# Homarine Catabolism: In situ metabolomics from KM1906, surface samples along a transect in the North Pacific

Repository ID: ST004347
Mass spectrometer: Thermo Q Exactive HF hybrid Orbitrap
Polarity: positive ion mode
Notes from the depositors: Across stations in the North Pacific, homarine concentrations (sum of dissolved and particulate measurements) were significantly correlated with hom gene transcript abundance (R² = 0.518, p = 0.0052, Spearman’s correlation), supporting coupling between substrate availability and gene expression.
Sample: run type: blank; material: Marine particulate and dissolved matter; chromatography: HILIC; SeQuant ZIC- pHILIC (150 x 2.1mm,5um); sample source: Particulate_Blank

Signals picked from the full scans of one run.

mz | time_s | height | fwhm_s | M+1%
96.958 | 1309 | 1.2e5 | 62 | -
83.536 | 1309 | 8.2e4 | 24 | -
218.003 | 1309 | 4.8e4 | 30 | -
99.971 | 1309 | 3.8e4 | 11 | -
139.123 | 1309 | 3.8e4 | 19 | -
259.148 | 1310 | 1.8e5 | 13 | -
270.012 | 1310 | 1.1e5 | 342 | -
73.532 | 1310 | 1.0e5 | 14 | -
99.532 | 1310 | 9.7e4 | 28 | -
77.039 | 1310 | 9.5e4 | 33 | -
95.061 | 1310 | 8.6e4 | 12 | -
116.989 | 1310 | 8.5e4 | 27 | -
99.056 | 1310 | 5.0e4 | 19 | -
214.971 | 1310 | 4.6e4 | 7 | -
359.139 | 1310 | 4.6e4 | 15 | -
88.051 | 1310 | 4.6e4 | 8 | -
181.122 | 1310 | 4.3e4 | 24 | -
262.050 | 1310 | 4.2e4 | 33 | -
202.180 | 1310 | 4.1e4 | 8 | -
97.051 | 1310 | 3.6e4 | 4 | -
136.997 | 1310 | 3.3e4 | 10 | -
98.991 | 1310 | 3.2e4 | 9 | -
228.019 | 1310 | 3.0e4 | 6 | -
98.978 | 1310 | 2.9e4 | 14 | -
257.933 | 1310 | 2.9e4 | 14 | -
210.058 | 1311 | 1.4e5 | 65 | -
142.002 | 1311 | 1.2e5 | 31 | -
125.020 | 1311 | 1.1e5 | 17 | -
97.040 | 1311 | 7.9e4 | 10 | -
137.057 | 1311 | 6.1e4 | 5 | -
502.916 | 1311 | 4.2e4 | 10 | -
116.953 | 1311 | 4.0e4 | 22 | -
229.950 | 1311 | 3.9e4 | 7 | -
134.964 | 1311 | 3.7e4 | 32 | -
227.024 | 1311 | 3.1e4 | 8 | -
324.077 | 1311 | 3.1e4 | 8 | -
182.024 | 1312 | 1.8e5 | 330 | -
334.090 | 1312 | 7.6e4 | 9 | -
165.051 | 1312 | 7.4e4 | 9 | -
217.007 | 1312 | 4.7e4 | 34 | -
81.521 | 1312 | 3.3e4 | 10 | -
123.117 | 1312 | 3.3e4 | 7 | -
126.066 | 1312 | 3.1e4 | 7 | -
107.086 | 1312 | 3.0e4 | 10 | -
286.986 | 1312 | 2.8e4 | 6 | -
134.999 | 1313 | 1.0e5 | 39 | -
170.027 | 1313 | 8.0e4 | 80 | -
115.123 | 1313 | 4.0e4 | 31 | -
60.058 | 1313 | 3.8e4 | 5 | -
97.077 | 1313 | 3.8e4 | 6 | -
141.091 | 1313 | 3.4e4 | 13 | -
219.048 | 1314 | 8.5e4 | 16 | -
309.041 | 1314 | 4.9e4 | 11 | -
367.095 | 1314 | 4.5e4 | 16 | -
102.128 | 1314 | 4.2e4 | 72 | -
536.166 | 1314 | 3.4e4 | 7 | -
175.054 | 1314 | 2.8e4 | 9 | -
94.547 | 1314 | 1.9e5 | 5 | -
183.078 | 1314 | 3.1e4 | 6 | -
89.060 | 1314 | 2.9e4 | 18 | -
153.033 | 1314 | 2.9e4 | 8 | -
75.100 | 1316 | 1.1e5 | 100 | -
178.023 | 1316 | 3.2e4 | 14 | -
128.019 | 1316 | 2.9e4 | 6 | -
